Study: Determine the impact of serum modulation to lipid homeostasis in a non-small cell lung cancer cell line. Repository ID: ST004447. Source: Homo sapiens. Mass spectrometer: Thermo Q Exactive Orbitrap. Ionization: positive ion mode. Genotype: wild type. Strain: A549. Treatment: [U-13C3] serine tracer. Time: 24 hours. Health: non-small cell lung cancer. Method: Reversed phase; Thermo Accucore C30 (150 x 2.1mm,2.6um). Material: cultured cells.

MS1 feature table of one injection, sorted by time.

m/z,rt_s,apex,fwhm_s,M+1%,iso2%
851.250,1155,9.7e4,13,-,-
535.502,1155,8.1e4,5,-,-
818.566,1155,2.1e5,6,49,-
768.634,1155,1.0e5,2,-,-
783.609,1155,8.5e4,4,-,-
644.668,1155,8.3e4,3,-,-
792.549,1156,4.7e5,6,56,61
819.606,1156,3.7e5,10,-,-
600.520,1156,2.2e5,16,-,-
806.569,1156,1.2e5,5,-,-
399.250,1156,1.1e5,37,-,-
538.145,1156,9.5e4,29,-,-
629.550,1156,4.2e5,7,44,-
799.631,1156,2.5e5,11,-,-
912.645,1156,1.3e5,9,-,-
690.543,1156,9.0e4,10,-,-
360.362,1156,8.6e4,10,-,-
310.143,1156,8.6e4,5,-,-
776.557,1157,5.7e5,6,50,-
816.689,1157,3.9e5,6,53,-
892.669,1157,3.7e5,11,-,-
863.635,1157,3.5e5,9,-,-
551.550,1157,3.0e5,9,35,-
598.603,1157,2.8e5,6,-,-
848.652,1157,2.4e5,13,50,-
731.571,1157,1.7e5,9,-,-
580.593,1157,1.5e5,5,-,-
538.163,1157,1.3e5,43,-,-
588.316,1157,1.2e5,5,-,-
236.222,1157,1.1e5,10,-,-
852.647,1157,5.6e5,13,55,-
800.555,1157,4.4e5,14,-,-
566.551,1157,3.3e5,6,45,-
613.556,1157,2.6e5,5,37,-
548.540,1157,2.0e5,6,-,-
793.702,1157,1.3e5,3,-,-
779.105,1157,1.3e5,6,-,-
614.178,1157,1.2e5,6,-,-
600.467,1157,1.2e5,28,-,-
420.223,1157,1.2e5,159,-,-
496.275,1157,1.2e5,67,-,-
563.589,1157,1.1e5,3,-,-
738.541,1157,1.1e5,5,-,-
369.351,1157,1.1e5,13,-,-
556.297,1157,1.1e5,14,-,-
679.431,1157,8.9e4,2,-,-
538.286,1157,8.8e4,4,-,-
772.523,1157,8.2e4,5,-,-
807.634,1158,3.5e5,9,46,38
767.633,1158,1.6e5,14,-,-
465.216,1158,8.8e4,7,-,-
869.558,1159,2.7e5,7,-,-
852.587,1159,2.5e5,9,53,-
734.650,1159,1.1e5,6,-,-
615.450,1159,1.1e5,12,-,-
735.609,1159,4.6e5,10,-,-
787.103,1159,3.4e5,6,-,-
572.327,1159,2.8e5,25,-,-
801.558,1159,2.1e5,19,-,-
781.619,1159,1.6e5,12,-,-
609.591,1159,1.4e5,9,-,-
424.363,1159,1.1e5,34,-,-
322.186,1159,9.0e4,5,-,-
798.090,1160,2.9e5,5,-,-
813.116,1160,2.6e5,7,-,-
846.637,1160,2.4e5,10,64,-
1026.713,1160,2.2e5,11,-,-
917.681,1160,2.0e5,13,-,-
630.332,1160,1.6e5,186,-,-
541.291,1160,1.1e5,4,-,-
778.603,1160,9.9e4,6,-,-
1204.401,1160,1.4e5,3,79,-
1180.904,1160,1.2e5,5,-,-
1094.869,1160,1.1e5,8,-,-
804.488,1160,1.0e5,9,-,-
450.233,1160,8.8e4,2,-,-
811.098,1161,5.4e5,6,-,-
636.556,1161,4.8e5,7,44,-
818.642,1161,2.6e5,12,-,-
801.111,1161,2.5e5,6,-,-
895.576,1161,2.0e5,8,69,-
728.603,1161,1.8e5,24,53,-
703.574,1161,1.5e5,24,-,-
736.611,1161,1.3e5,28,-,-
846.668,1161,9.3e4,3,-,-
878.585,1161,4.1e5,13,66,-
868.557,1161,3.3e5,9,-,-
579.535,1161,2.0e5,6,-,-
782.598,1161,1.8e5,5,-,-
1193.411,1161,1.4e5,3,160,-
337.273,1161,1.0e5,6,-,-
369.428,1161,9.7e4,6,-,-
528.373,1161,9.4e4,4,-,-
834.654,1162,4.0e5,12,81,29
200.950,1162,2.8e5,11,-,-
944.692,1162,2.0e5,11,71,-
1204.902,1162,1.8e5,3,-,-
1070.327,1162,1.6e5,3,96,64
924.269,1162,1.2e5,14,-,-
200.308,1162,1.1e5,9,-,-
